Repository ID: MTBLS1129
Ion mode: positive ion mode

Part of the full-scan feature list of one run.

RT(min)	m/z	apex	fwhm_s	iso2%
8.09	517.126	3.9e3	2	-
8.09	796.515	3.7e3	8	-
8.09	659.373	3.5e3	2	-
8.10	437.188	7.1e3	2	-
8.10	158.964	3.5e3	9	-
8.10	913.524	3.4e3	17	-
8.11	236.070	4.3e3	2	-
8.13	546.390	7.3e3	4	-
8.14	301.075	1.1e4	10	-
8.14	327.227	7.0e3	4	-
8.14	568.372	5.3e3	4	-
8.14	870.525	5.3e3	7	-
8.14	581.366	3.2e4	12	5
8.14	625.389	2.1e4	12	-
8.14	380.208	2.1e4	5	34
8.14	265.253	1.9e4	4	-
8.14	361.234	1.9e4	49	-
8.14	850.551	1.7e4	7	32
8.14	704.521	1.6e4	19	-
8.14	339.182	1.5e4	5	31
8.14	846.520	1.3e4	7	-
8.14	790.540	1.1e4	5	-
8.14	896.534	9.7e3	7	-
8.14	697.793	9.1e3	2	-
8.14	836.610	8.9e3	4	-
8.14	798.540	8.6e3	7	-
8.14	339.287	8.5e3	3	-
8.14	638.451	7.5e3	6	-
8.14	765.515	5.7e3	7	-
8.14	776.521	5.6e3	3	-
8.14	713.439	5.3e3	10	-
8.14	337.104	5.2e3	26	-
8.14	719.460	5.1e3	5	-
8.14	774.539	4.4e3	5	-
8.14	711.404	4.1e3	4	-
8.14	475.156	3.6e3	4	-
8.14	283.261	3.5e3	5	-
8.15	832.578	2.6e4	8	-
8.15	782.851	2.5e4	3	-
8.15	413.266	2.3e4	11	-
8.15	833.647	2.2e4	4	-
8.15	835.661	1.8e4	3	-
8.15	820.513	1.8e4	7	-
8.15	834.598	1.6e4	4	-
8.15	804.839	1.5e4	3	-
8.15	812.558	1.4e4	5	41
8.15	872.534	1.3e4	7	-
8.15	778.817	1.1e4	3	-
8.15	794.504	1.0e4	8	-
8.15	792.584	1.0e4	4	-
8.15	770.499	1.0e4	7	19
8.15	796.579	8.6e3	3	-
8.15	740.542	8.4e3	3	-
8.15	184.072	8.3e3	25	-
8.15	745.479	7.8e3	4	16
8.15	769.481	6.7e3	6	-
8.15	748.524	6.5e3	27	80
8.15	752.796	6.4e3	2	-
8.15	880.578	6.1e3	4	-
8.15	630.446	5.6e3	3	-
8.15	824.556	4.9e3	8	-
8.15	723.814	4.9e3	2	-
8.15	693.444	4.5e3	5	-
8.15	837.676	4.3e3	7	-
8.15	808.870	4.2e3	2	-
8.15	463.202	4.2e3	4	-
8.15	828.839	4.1e3	2	-
8.15	457.398	4.0e3	4	-
8.15	764.547	3.8e3	7	-
8.15	739.518	3.5e3	5	-
8.15	876.569	8.9e3	7	50
8.15	678.506	5.2e3	16	-
8.16	844.520	4.4e3	8	-
8.16	722.508	4.1e3	34	-
8.16	847.525	3.9e3	6	-
8.17	863.508	3.9e3	21	-
8.19	612.433	4.8e3	3	-
8.20	681.578	5.4e3	3	-
8.21	651.565	6.2e3	3	-
8.22	310.309	2.8e4	12	-
8.22	220.023	4.5e3	16	-
8.22	744.569	6.5e3	8	-
8.23	284.295	3.3e4	4	-
8.23	354.284	7.3e3	39	22
8.23	473.300	2.2e4	3	4
8.23	451.317	1.0e4	3	-
8.23	383.203	9.3e3	24	-
8.23	421.232	3.7e3	23	-
8.24	731.539	1.2e4	23	-
8.24	719.626	1.1e4	3	13
8.24	357.136	7.4e3	80	-
8.26	833.585	4.6e3	14	-
8.26	217.107	7.3e3	4	-
8.28	236.073	4.7e3	2	-
8.28	494.565	8.3e3	4	-
8.30	336.324	4.8e3	3	-
8.30	445.335	4.3e3	25	-
8.30	399.250	4.3e3	16	-
8.30	568.428	3.6e3	3	71
8.30	460.271	3.6e3	22	-
8.31	516.388	5.3e3	27	-
8.31	340.230	4.5e3	3	-
8.32	279.092	2.5e4	103	-
8.32	428.335	8.8e3	22	-
8.32	194.153	1.7e4	124	-
8.32	472.363	7.5e3	26	-
8.32	568.566	3.6e3	4	-
8.32	384.310	3.4e3	22	-
8.33	229.139	7.9e3	5	-
8.33	149.081	5.2e3	52	-
8.34	217.104	9.5e3	25	-
8.34	610.577	3.8e3	4	-
8.35	372.291	9.1e3	4	-
8.37	312.090	4.1e3	5	24
8.37	429.324	3.8e3	5	-
8.37	220.023	5.4e3	17	-
8.37	341.304	4.5e3	3	-
8.38	229.142	7.9e3	4	-
8.39	633.150	4.6e3	2	43
8.40	229.139	8.2e3	3	-
8.41	236.070	4.5e3	3	-
8.42	247.167	5.6e3	37	-
8.42	236.073	5.3e3	13	-
8.42	299.141	4.1e3	3	-
8.43	820.612	4.1e3	2	-
8.43	280.098	4.0e3	3	-
8.45	229.142	8.2e3	2	-
8.45	776.586	7.7e3	3	-
8.47	685.433	1.8e4	10	8
8.47	732.559	1.7e4	4	-
8.47	359.240	6.7e3	48	-
8.47	737.516	6.0e3	4	-
8.47	607.388	4.8e3	11	-
8.47	261.130	8.0e3	78	-
8.48	147.931	6.4e3	42	-
8.48	688.533	2.4e4	4	9
8.48	522.595	1.1e4	4	-
8.48	693.489	1.0e4	5	9
8.48	280.095	3.7e3	4	-
8.49	229.139	8.2e3	2	-
8.50	644.507	2.8e4	4	6
8.50	649.464	1.8e4	4	7
8.51	209.202	1.6e4	2	-
8.51	284.297	1.4e4	1	-
8.51	393.214	8.5e3	2	-
8.51	312.328	7.1e3	3	-
8.51	280.098	6.9e3	7	-
8.51	167.992	4.4e3	6	-
8.51	710.512	3.7e3	11	-
8.51	445.331	3.4e3	6	-
8.52	605.436	3.3e4	4	-
8.52	600.482	2.9e4	4	6
8.52	556.457	2.5e4	4	6
8.52	744.557	6.1e3	19	-
8.52	406.264	6.0e3	15	-
8.52	628.513	5.2e3	4	-
8.52	471.332	4.6e3	62	-
8.52	517.386	3.2e4	4	4
8.52	473.362	1.4e4	4	-
8.52	584.487	8.9e3	4	8
8.52	512.429	8.3e3	4	-
8.52	427.304	7.0e3	66	-
8.52	441.357	4.1e3	4	-
8.52	271.151	3.4e3	7	-
8.53	540.462	1.0e4	4	-
8.55	217.107	8.7e3	10	-
8.55	889.526	4.7e3	42	-
8.55	229.142	9.0e3	10	-
8.56	467.370	4.2e3	3	-
8.56	638.606	3.5e3	4	-
8.57	423.345	4.7e3	3	-
8.59	413.474	2.7e4	3	-
8.59	149.023	1.4e4	5	-
8.59	429.240	8.8e3	3	10
8.59	167.033	4.0e3	5	-
8.60	220.026	5.2e3	2	-
8.60	121.028	4.5e3	4	-
8.61	217.104	8.2e3	8	-
8.63	766.559	5.0e3	1	-
8.65	401.339	8.6e3	2	-
8.65	872.536	3.5e3	20	15
8.66	234.040	2.1e4	147	-
8.66	788.554	5.5e3	3	20
8.66	349.183	3.7e3	51	-
8.67	459.302	1.2e4	3	6
8.67	425.214	6.7e3	59	-
8.67	220.023	6.0e3	19	-
8.67	481.283	5.6e3	3	-
8.67	504.360	5.0e3	4	-
8.67	248.055	4.4e3	89	-
8.67	236.073	4.8e3	16	-
8.67	403.241	4.6e3	4	-
8.71	406.264	4.2e3	16	-
8.71	236.070	4.3e3	3	-
8.73	229.142	8.0e3	9	-
8.73	550.628	7.2e3	5	10
8.76	321.314	5.1e3	3	-
8.78	664.466	5.0e3	3	-
8.80	664.456	4.1e3	8	-
8.84	312.326	1.3e4	4	3
8.86	441.297	8.2e3	7	-
8.86	419.314	4.7e3	7	-
8.88	229.142	6.6e3	2	-
8.89	217.107	7.5e3	5	-
8.90	754.535	6.6e3	29	25
8.91	732.552	1.4e4	26	12
8.91	785.586	7.6e3	26	-
8.91	560.500	2.1e4	6	5
8.92	229.139	6.2e3	6	-
9.00	284.298	1.7e4	2	-
9.00	280.099	7.4e3	2	-
9.00	310.314	7.0e3	2	-
9.00	167.994	5.5e3	1	-
9.00	132.055	4.7e3	2	-
9.00	316.930	4.3e3	2	-
9.02	236.073	3.7e3	10	-
9.04	217.104	7.7e3	16	-
9.07	229.139	6.1e3	2	-
9.12	759.571	1.8e4	30	-
9.14	229.142	6.0e3	5	-
9.15	149.931	1.5e4	59	-
9.17	780.550	2.2e4	34	-
9.17	147.931	1.5e4	60	-
9.18	781.553	8.6e3	35	-
9.20	236.073	3.8e3	5	-
9.22	166.102	5.5e3	3	-
9.26	217.104	7.7e3	6	-
9.27	229.139	5.9e3	3	-
9.28	338.340	3.4e3	40	-
9.31	217.107	7.8e3	2	-
9.33	760.577	4.3e3	20	-
9.42	229.139	6.9e3	4	-
9.43	217.107	8.7e3	3	-
9.46	429.370	3.6e3	3	-
9.46	229.139	6.3e3	3	-
9.50	209.202	1.8e4	1	-
9.50	332.334	1.3e4	2	-
9.50	312.328	9.6e3	1	-
9.50	141.000	8.0e3	1	-
9.50	310.312	6.4e3	1	-
9.50	167.995	5.9e3	2	-
9.50	316.930	5.6e3	2	-
9.50	318.931	4.2e3	3	-
9.50	132.054	3.8e3	1	-
9.51	236.073	4.6e3	12	-
9.53	220.026	5.4e3	4	-
9.53	229.142	8.0e3	7	-
9.54	136.021	4.7e3	170	-
9.55	569.367	3.4e3	4	19
9.60	229.139	8.0e3	19	-
9.64	217.107	1.1e4	2	-
9.66	220.023	5.6e3	38	-
9.73	413.262	4.0e3	3	-
9.77	236.073	4.2e3	4	-
9.79	444.328	3.6e3	2	-
9.79	413.262	4.0e3	3	-
9.82	359.243	4.6e3	2	-
9.83	248.055	4.3e3	57	-
9.84	236.070	4.3e3	4	-
9.88	229.142	8.1e3	4	-
9.89	220.023	5.9e3	38	-
9.89	416.364	5.9e3	4	-
9.90	110.071	6.7e3	145	-
9.91	123.091	1.2e4	144	-
9.91	236.073	4.4e3	4	-
9.91	738.548	3.9e3	5	-
9.95	137.107	4.1e3	142	-
10.00	332.335	1.3e4	1	-
10.00	312.329	9.2e3	2	-
10.00	393.214	7.6e3	3	-
10.00	338.341	6.8e3	2	-
10.00	280.096	5.7e3	1	-
10.00	167.995	5.0e3	1	-
10.01	229.139	8.7e3	16	-
10.01	236.073	5.1e3	9	-
10.02	217.104	1.2e4	44	-
10.05	109.076	5.5e3	146	-
10.15	558.485	2.3e4	4	7
10.15	518.494	1.5e4	4	9
10.16	492.476	4.8e3	4	-
10.19	217.104	1.1e4	9	-
10.20	444.330	3.5e3	28	-
10.21	430.378	1.6e4	4	4
10.22	429.372	2.3e4	4	-
10.24	229.139	8.3e3	5	-
10.26	236.073	4.6e3	6	-
10.36	229.139	6.6e3	3	-
10.42	229.142	7.6e3	3	-
10.50	369.354	2.4e4	1	-
10.50	216.918	2.3e4	2	-
10.50	312.330	9.1e3	2	-
10.50	141.001	9.0e3	1	-
10.50	280.099	6.1e3	2	-
10.51	111.091	1.5e4	13	-
10.51	138.102	8.7e3	141	-
10.51	150.102	7.0e3	16	-
10.51	274.273	3.5e3	4	-
10.53	125.084	2.2e4	143	-
10.53	97.076	7.3e3	5	-
10.56	185.114	7.7e3	84	-
10.57	338.340	3.7e3	7	-
10.57	316.931	3.5e3	3	-
10.58	437.191	4.7e3	6	-
10.58	118.121	3.3e4	6	-
10.58	106.059	2.9e4	1	-
10.58	669.416	2.1e4	3	-
10.58	361.234	1.8e4	3	-
10.58	359.240	1.4e4	3	-
10.58	121.966	1.4e4	2	-
10.58	166.107	1.2e4	5	-
10.58	149.931	1.0e4	2	-
10.58	713.443	9.1e3	2	-
10.58	326.875	7.0e3	3	-
10.58	123.963	6.7e3	2	-
10.58	301.075	6.6e3	3	-
10.58	100.112	4.6e3	11	-
10.58	447.906	4.2e3	3	-
10.58	177.113	3.8e3	10	-
10.58	62.930	3.5e3	1	-
10.59	165.112	2.6e4	2	-
10.59	217.104	1.5e4	3	-
10.59	236.073	1.1e4	3	-
10.59	148.087	9.4e3	3	-
10.59	532.382	9.0e3	5	-
10.59	189.114	7.9e3	3	-
10.59	191.128	4.8e3	3	-
10.59	162.102	4.2e3	144	-
10.59	204.123	3.9e3	3	-
10.59	802.536	2.8e4	1	-
10.59	213.112	4.4e3	2	-
10.60	816.584	3.3e4	2	34
10.60	828.550	3.2e4	2	-
10.60	666.483	2.0e4	2	-
10.60	721.474	1.8e4	2	-
10.60	858.589	1.7e4	2	-
10.60	844.529	1.7e4	2	-
10.60	432.167	1.5e4	1	-
10.60	723.492	1.4e4	1	-
10.60	309.088	1.3e4	2	-
10.60	856.567	1.2e4	2	-
10.60	896.541	8.6e3	1	-
10.60	854.564	8.1e3	2	-
10.60	749.517	7.1e3	3	-
10.60	760.863	3.2e4	2	-
10.60	764.547	3.1e4	2	-
10.60	842.520	3.0e4	1	-
10.60	232.927	3.0e4	2	-
10.60	778.544	3.0e4	1	-
10.60	474.833	2.8e4	1	-
10.60	273.917	2.8e4	1	-
10.60	198.940	2.5e4	1	-
10.60	494.810	2.2e4	1	-
10.60	797.518	2.0e4	2	-
10.60	751.047	1.7e4	1	-
10.60	764.054	1.4e4	1	-
10.60	777.548	1.4e4	1	-
10.60	392.278	1.3e4	2	-
10.60	870.542	1.2e4	1	-
10.60	868.534	9.4e3	1	-
10.60	218.908	8.8e3	1	-
10.60	384.287	7.3e3	2	-
10.60	373.259	7.1e3	2	-
10.60	223.987	6.8e3	8	-
10.60	785.071	6.6e3	1	-
10.60	860.612	6.4e3	2	-
10.60	859.613	5.8e3	2	-
10.60	738.526	4.5e3	2	-
10.60	520.339	3.8e3	2	-
10.61	392.778	3.4e4	2	-
10.61	702.544	3.3e4	2	-
10.61	319.192	3.3e4	2	-
10.61	730.535	2.9e4	2	-
10.61	463.742	2.8e4	2	-
10.61	410.761	2.6e4	2	-
10.61	728.549	2.5e4	1	-
10.61	400.766	2.4e4	2	-
10.61	321.210	2.2e4	2	-
10.61	689.558	2.2e4	2	-
10.61	426.317	2.1e4	2	-
10.61	343.286	2.0e4	2	-
10.61	464.746	2.0e4	2	-
10.61	381.741	2.0e4	2	-
10.61	405.787	1.9e4	2	-
10.61	390.767	1.9e4	2	-
10.61	476.311	1.7e4	2	-
10.61	380.268	1.6e4	2	-
10.61	364.256	1.5e4	2	-
10.61	404.784	1.5e4	2	-
10.61	743.589	1.5e4	1	-
10.61	594.486	1.4e4	1	-
10.61	763.605	1.3e4	2	-
10.61	143.979	1.3e4	2	-
10.61	394.750	1.3e4	2	-
10.61	477.754	1.2e4	2	-
10.61	716.517	1.2e4	2	-
10.61	370.747	1.2e4	2	-
10.61	776.554	1.1e4	1	-
10.61	331.844	1.1e4	10	-
10.61	423.771	1.0e4	2	-
10.61	476.748	1.0e4	2	-
